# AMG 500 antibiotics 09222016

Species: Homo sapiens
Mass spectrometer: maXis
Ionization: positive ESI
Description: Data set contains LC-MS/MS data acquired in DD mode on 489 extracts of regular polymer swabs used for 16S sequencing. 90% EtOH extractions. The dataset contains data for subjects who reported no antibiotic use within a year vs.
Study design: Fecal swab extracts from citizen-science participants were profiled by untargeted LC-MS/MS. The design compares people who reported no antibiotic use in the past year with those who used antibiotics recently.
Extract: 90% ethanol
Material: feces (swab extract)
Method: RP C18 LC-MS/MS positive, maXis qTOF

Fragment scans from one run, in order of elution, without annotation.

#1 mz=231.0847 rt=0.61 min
Mass;Intensity (%)
75.0318;13.5
83.9193;22.8
95.0483;8.9
97.9934;23.9
126.0892;14.7
145.9508;15.1
158.9261;11.6
188.9819;10.4
224.9043;10.0
231.0847;100.0

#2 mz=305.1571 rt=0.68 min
Mass;Intensity (%)
133.1024;22.6
188.0657;15.1
227.8327;13.0
246.9584;16.4
263.9010;22.6
282.8765;13.0
283.9188;14.7
292.9584;12.3
303.1606;15.1
305.1601;100.0

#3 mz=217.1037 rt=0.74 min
Mass;Intensity (%)
84.9601;5.0
114.0943;4.3
138.0329;6.8
148.9892;7.5
151.9362;5.9
158.9755;3.9
175.9708;5.3
192.0350;7.3
193.9392;5.2
217.1037;100.0

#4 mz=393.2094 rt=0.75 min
Mass;Intensity (%)
200.8947;4.4
205.0196;4.3
221.0437;4.4
222.0194;5.1
265.9911;5.3
267.0173;4.4
365.1924;4.4
368.8462;4.7
391.1872;5.1
393.2094;100.0

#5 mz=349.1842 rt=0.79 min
Mass;Intensity (%)
80.0547;7.6
87.0445;6.5
165.8909;9.0
184.8838;7.2
200.0007;6.1
241.1242;7.0
277.0132;8.3
303.9857;8.3
332.1603;6.3
349.1813;100.0

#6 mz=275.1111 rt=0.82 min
Mass;Intensity (%)
89.0625;9.3
128.0688;7.5
168.9259;15.7
176.0816;9.0
191.0169;13.9
205.0427;9.0
241.1488;11.6
252.9566;8.0
256.0971;9.8
275.1080;100.0

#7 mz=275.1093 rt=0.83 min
Mass;Intensity (%)
102.0697;8.7
154.0850;9.3
165.0508;4.7
179.0818;4.8
194.0481;5.0
203.9375;5.3
211.0297;4.7
234.9520;10.9
251.0207;5.1
275.1085;100.0

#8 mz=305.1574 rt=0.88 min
Mass;Intensity (%)
81.0727;80.0
105.0328;63.6
154.9879;100.0
187.1320;69.1
208.0072;69.1
218.0212;52.7
235.8538;90.9
253.8880;67.3
264.0747;63.6
303.2180;69.1

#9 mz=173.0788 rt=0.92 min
Mass;Intensity (%)
90.0588;14.6
115.0757;15.0
126.0851;14.2
126.9749;21.9
127.9751;14.6
132.9593;13.8
135.1190;7.7
149.9379;8.5
150.0131;29.3
173.0796;100.0

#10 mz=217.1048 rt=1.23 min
Mass;Intensity (%)
113.0610;12.5
151.0021;14.0
151.9437;11.5
205.9415;27.5
217.1043;100.0

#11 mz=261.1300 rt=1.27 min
Mass;Intensity (%)
158.1182;14.1
169.0217;15.1
175.9692;9.0
176.9843;9.6
217.0270;11.6
218.9273;8.0
232.0300;9.3
232.0874;8.0
257.9667;10.3
261.1291;100.0

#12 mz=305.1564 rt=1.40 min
Mass;Intensity (%)
113.0637;8.7
119.0841;9.4
195.8802;6.7
204.9448;7.9
215.0434;8.9
224.9057;7.2
244.0920;7.4
281.9142;11.9
285.3066;10.4
305.1588;100.0

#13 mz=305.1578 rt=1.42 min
Mass;Intensity (%)
97.0670;7.7
107.0845;6.3
113.0632;14.0
199.1748;9.5
206.9942;8.5
247.2291;7.6
263.9028;15.5
277.0172;6.5
303.1360;9.0
305.1564;100.0

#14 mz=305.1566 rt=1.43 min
Mass;Intensity (%)
84.9634;9.0
93.0727;8.0
199.1757;9.0
221.8932;7.7
253.0570;8.2
261.9630;8.0
263.9041;11.2
281.9136;13.0
298.1432;13.6
305.1595;100.0

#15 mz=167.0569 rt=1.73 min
Mass;Intensity (%)
84.9601;100.0
102.9740;31.6
105.0353;21.8
109.0491;18.7
138.9513;12.9
144.9886;18.2
149.0698;13.3
151.0166;13.8
162.0124;37.8
167.0538;25.3

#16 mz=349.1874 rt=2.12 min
Mass;Intensity (%)
141.0204;50.7
171.1357;63.8
176.9573;55.1
182.0759;66.7
211.9783;49.3
236.0526;49.3
261.9767;49.3
300.8460;58.0
301.9756;100.0
310.0336;50.7

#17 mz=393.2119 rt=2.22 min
Mass;Intensity (%)
81.0673;4.3
129.9674;5.4
146.9816;4.1
173.0049;4.9
175.0840;5.9
190.9608;3.8
328.1714;3.9
329.1772;6.4
347.1869;12.9
393.2092;100.0

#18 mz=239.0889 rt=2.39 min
Mass;Intensity (%)
89.0608;8.3
107.0501;4.2
112.1252;3.9
164.9622;4.5
178.9859;4.2
195.0219;6.6
206.9460;5.5
209.0071;5.2
236.9831;4.8
239.0896;100.0

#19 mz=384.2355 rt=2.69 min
Mass;Intensity (%)
80.0543;20.7
87.0461;14.4
89.0613;100.0
102.0684;23.2
112.0778;7.1
124.0812;8.7
133.0855;81.4
134.0888;9.8
146.0948;13.3
177.1132;49.2

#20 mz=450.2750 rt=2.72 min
Mass;Intensity (%)
80.0552;15.0
87.0459;7.4
89.0605;100.0
102.0692;18.8
124.0814;16.4
133.0862;72.3
144.0789;7.6
146.0933;6.6
155.0980;15.1
177.1122;25.6

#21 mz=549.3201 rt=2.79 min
Mass;Intensity (%)
87.0458;10.6
89.0603;100.0
133.0858;87.3
144.0755;17.7
166.0918;23.6
175.0942;6.7
177.1138;49.3
188.1025;12.5
321.1838;8.5
546.2811;7.9

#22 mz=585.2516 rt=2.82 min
Mass;Intensity (%)
87.0456;14.5
89.0611;64.6
133.0863;50.5
134.0903;10.0
155.0997;16.7
177.1122;31.4
582.3265;41.0
582.8258;26.1
583.3203;12.5
585.2520;100.0

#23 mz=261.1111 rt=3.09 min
Mass;Intensity (%)
85.0633;9.5
95.0519;6.9
97.0672;8.4
100.9914;8.2
132.1035;12.5
133.0650;6.1
143.0900;12.5
214.1227;10.5
259.1273;7.4
261.1125;100.0

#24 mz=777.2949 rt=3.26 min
Mass;Intensity (%)
89.0579;3.5
149.0222;4.4
150.0255;2.9
193.0503;9.5
215.0326;5.8
386.0973;8.3
419.2208;5.6
569.3104;2.7
697.8682;3.1
777.2933;100.0

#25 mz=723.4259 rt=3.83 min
Mass;Intensity (%)
89.0614;8.5
95.0865;5.3
183.1235;4.4
226.1688;4.9
281.1886;4.1
411.2498;100.0
412.2543;27.2
603.2845;4.2

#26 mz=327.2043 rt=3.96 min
Mass;Intensity (%)
99.1100;27.5
109.0995;27.5
149.1289;31.9
171.0097;100.0
185.0231;45.7
195.0484;49.3
222.0629;28.3
239.1219;29.0
285.2861;30.4
327.2077;73.9

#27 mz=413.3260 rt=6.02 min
Mass;Intensity (%)
95.0869;1.1
121.1035;2.1
149.0964;14.6
150.0996;1.9
158.0738;1.0
174.1056;1.6
175.1121;1.0
189.1276;6.9
283.2617;1.8
413.3257;100.0

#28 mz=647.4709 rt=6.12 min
Mass;Intensity (%)
89.0613;0.9
283.2629;7.1
363.1613;0.7
407.1915;0.7
587.4126;1.7
645.4191;15.4
647.4702;100.0

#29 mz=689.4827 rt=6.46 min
Mass;Intensity (%)
87.0433;0.9
147.1163;0.5
181.1675;0.5
297.2781;1.3
298.2863;1.5
299.2841;1.2
355.2602;0.6
419.2184;0.7
687.4904;0.5
689.4817;100.0

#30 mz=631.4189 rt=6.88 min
Mass;Intensity (%)
79.0534;1.4
119.0845;1.8
237.1559;1.2
241.1954;1.2
311.2954;27.1
312.2957;2.2
363.1576;1.9
571.4080;1.7
629.4226;27.8
631.4188;100.0

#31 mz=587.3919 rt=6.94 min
Mass;Intensity (%)
89.0583;2.5
137.1339;2.6
143.0858;3.5
145.1000;2.8
147.1205;3.1
175.1484;3.5
311.2939;13.5
584.4391;2.0
585.3951;38.3
587.3928;100.0

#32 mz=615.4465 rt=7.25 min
Mass;Intensity (%)
117.0932;2.4
275.1044;2.3
303.1023;3.1
311.2968;4.0
541.3722;11.3
542.3753;3.0
613.3942;46.6
615.4467;100.0

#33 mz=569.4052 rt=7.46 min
Mass;Intensity (%)
105.0681;1.3
133.0992;1.8
145.1027;1.2
175.1439;1.1
187.1514;2.0
197.1380;1.7
221.1554;1.7
311.2947;5.9
567.4152;1.5
569.4034;100.0

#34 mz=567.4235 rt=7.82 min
Mass;Intensity (%)
81.0696;82.8
105.0713;76.0
107.0867;70.6
119.0863;100.0
135.1158;79.8
143.0870;68.7
145.0990;73.7
159.1171;84.4
171.1141;75.6
209.1353;82.4

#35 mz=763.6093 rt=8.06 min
Mass;Intensity (%)
184.0733;1.7
283.2563;2.9
309.2800;17.7
310.2904;2.4
435.3586;1.7
481.3574;1.8
759.5557;7.8
760.5603;11.0
761.5682;6.2
763.6082;100.0

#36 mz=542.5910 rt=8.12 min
Mass;Intensity (%)
238.2902;7.4
252.3054;18.1
256.2993;14.3
270.3160;25.4
271.3222;9.5
288.3268;8.4
506.5593;24.0
524.5786;100.0
525.5809;34.4
542.5889;48.5

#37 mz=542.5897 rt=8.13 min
Mass;Intensity (%)
81.0832;8.3
97.1163;6.9
252.3039;13.5
256.3009;9.1
270.3178;18.1
272.2952;6.9
506.5682;16.2
524.5764;100.0
525.5807;25.7
542.5893;50.1

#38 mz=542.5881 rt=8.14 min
Mass;Intensity (%)
95.1006;12.6
238.2872;11.6
252.3023;13.3
270.3173;33.0
288.3322;10.5
506.5639;15.0
507.5695;10.2
524.5764;100.0
525.5863;37.4
542.5938;40.7

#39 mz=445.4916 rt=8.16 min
Mass;Intensity (%)
109.1304;33.3
137.0972;45.8
151.1181;66.2
165.1377;61.3
177.1403;32.4
179.1196;65.3
385.4474;44.4
417.4912;100.0
427.4789;44.9
445.4962;42.2

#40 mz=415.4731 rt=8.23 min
Mass;Intensity (%)
135.1186;6.2
136.1214;4.8
151.1172;100.0
152.1229;6.3
177.1411;17.6
191.1610;11.5
205.1779;10.5
233.2153;4.9
398.4645;5.9
415.4704;25.7

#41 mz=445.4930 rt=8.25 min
Mass;Intensity (%)
81.0933;41.3
95.1120;22.2
97.1337;18.4
121.1343;30.8
122.1049;15.9
137.1007;27.0
139.1169;100.0
165.1377;27.5
417.4886;40.0
427.4736;18.4

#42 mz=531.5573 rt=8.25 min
Mass;Intensity (%)
77.0284;6.9
97.1280;13.1
105.0306;100.0
123.0463;22.4
125.1665;4.6
273.2678;12.7
291.2799;12.9
345.3081;30.6
346.3071;5.9
531.5556;24.1

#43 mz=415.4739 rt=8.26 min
Mass;Intensity (%)
135.1210;6.9
149.1382;8.5
151.1176;100.0
152.1205;6.1
161.1405;4.0
163.1212;4.5
177.1404;36.7
191.1601;21.4
205.1797;18.4
415.4762;20.1

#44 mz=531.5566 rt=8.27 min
Mass;Intensity (%)
83.1090;4.4
97.1297;7.5
105.0301;100.0
111.1489;6.8
123.0461;22.4
273.2654;10.9
291.2778;12.1
345.3066;35.3
346.3113;7.0
531.5557;24.7

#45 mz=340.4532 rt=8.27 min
Mass;Intensity (%)
79.0800;39.8
83.1111;65.0
88.1013;100.0
97.1297;56.1
98.1283;39.8
122.1322;40.6
212.2561;32.5
219.1941;31.7
236.2750;30.1
320.3044;31.7

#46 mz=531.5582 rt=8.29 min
Mass;Intensity (%)
77.0279;9.9
83.1096;8.7
97.1303;7.2
105.0300;100.0
111.1491;8.7
123.0458;29.0
273.2649;12.8
291.2798;12.5
345.3069;37.3
531.5551;21.7

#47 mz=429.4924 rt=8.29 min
Mass;Intensity (%)
149.1358;13.5
163.1570;22.3
165.1380;90.2
166.1410;7.5
177.1402;15.4
191.1562;13.4
203.1613;8.2
205.1796;7.4
303.3172;8.2
429.4919;100.0

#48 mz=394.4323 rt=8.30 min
Mass;Intensity (%)
165.1144;20.2
169.1529;19.3
179.1355;34.7
195.1709;32.5
207.1757;21.4
209.1930;32.8
249.2330;28.2
250.2424;26.1
251.2496;100.0
375.4053;22.0

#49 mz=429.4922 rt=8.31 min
Mass;Intensity (%)
137.1351;6.1
149.1370;6.5
163.1578;13.9
165.1371;79.6
166.1411;8.3
177.1401;11.5
191.1602;9.4
205.1793;9.4
219.1989;7.6
429.4922;100.0

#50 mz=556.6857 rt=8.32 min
Mass;Intensity (%)
83.1086;9.9
95.1124;5.6
124.1230;4.8
268.3357;6.6
520.6545;21.6
521.6563;5.9
538.6689;100.0
539.6736;32.1
540.6714;7.1
556.6842;50.2

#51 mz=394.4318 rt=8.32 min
Mass;Intensity (%)
165.1160;31.6
179.1372;23.3
195.1693;29.7
197.1894;22.1
209.1936;42.4
249.2368;42.4
251.2486;100.0
253.2293;29.5
268.2602;45.7
394.4301;51.7

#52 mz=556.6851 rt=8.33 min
Mass;Intensity (%)
95.1121;6.7
97.1291;5.3
109.1323;5.3
286.3556;4.3
520.6530;17.5
521.6593;6.0
538.6693;100.0
539.6714;26.5
540.6768;8.0
556.6871;56.8

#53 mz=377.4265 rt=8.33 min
Mass;Intensity (%)
83.1083;20.4
142.1170;18.2
155.1340;20.8
157.1487;18.9
167.1317;12.4
209.1902;15.4
251.2491;17.9
252.2606;16.3
253.2636;25.8
377.4245;100.0

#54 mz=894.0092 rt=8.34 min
Mass;Intensity (%)
149.1376;5.1
163.1581;8.4
165.1376;43.0
177.1402;6.6
191.1608;7.4
205.1796;6.1
219.1990;7.0
429.4931;100.0
430.4963;28.6

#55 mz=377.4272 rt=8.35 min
Mass;Intensity (%)
83.1100;27.1
95.1114;23.2
125.1682;34.9
157.1425;24.3
183.1691;39.7
199.2052;44.9
209.1903;23.6
251.2498;31.9
252.2554;31.6
377.4257;100.0

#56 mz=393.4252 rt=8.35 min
Mass;Intensity (%)
181.1519;14.9
183.1704;13.5
196.1792;12.8
199.1702;9.8
209.1904;15.1
227.2051;11.7
251.2511;26.3
268.2574;40.6
376.4172;21.6
393.4239;100.0

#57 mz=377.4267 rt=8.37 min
Mass;Intensity (%)
83.1088;15.4
125.1680;27.2
143.1259;8.6
183.1693;9.5
199.2002;12.4
227.2627;9.3
251.2486;28.7
252.2559;19.2
253.2649;15.8
377.4230;100.0

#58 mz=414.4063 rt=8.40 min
Mass;Intensity (%)
119.1032;5.8
123.0976;12.4
150.0899;8.3
151.0966;64.0
152.1020;18.0
165.1171;7.5
177.1154;7.7
191.1343;13.2
205.1524;6.0
414.4068;100.0

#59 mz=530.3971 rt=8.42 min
Mass;Intensity (%)
121.0680;7.8
136.0881;9.4
137.0958;9.6
164.0843;25.3
165.0916;90.9
166.0952;8.3
205.1251;5.5
265.1092;6.2
430.3809;100.0
431.3879;30.9

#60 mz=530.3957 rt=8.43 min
Mass;Intensity (%)
121.0650;7.1
136.0892;8.4
137.0957;7.4
164.0836;20.3
165.0908;74.7
166.0949;10.2
265.1052;6.3
430.3806;100.0
431.3828;28.0
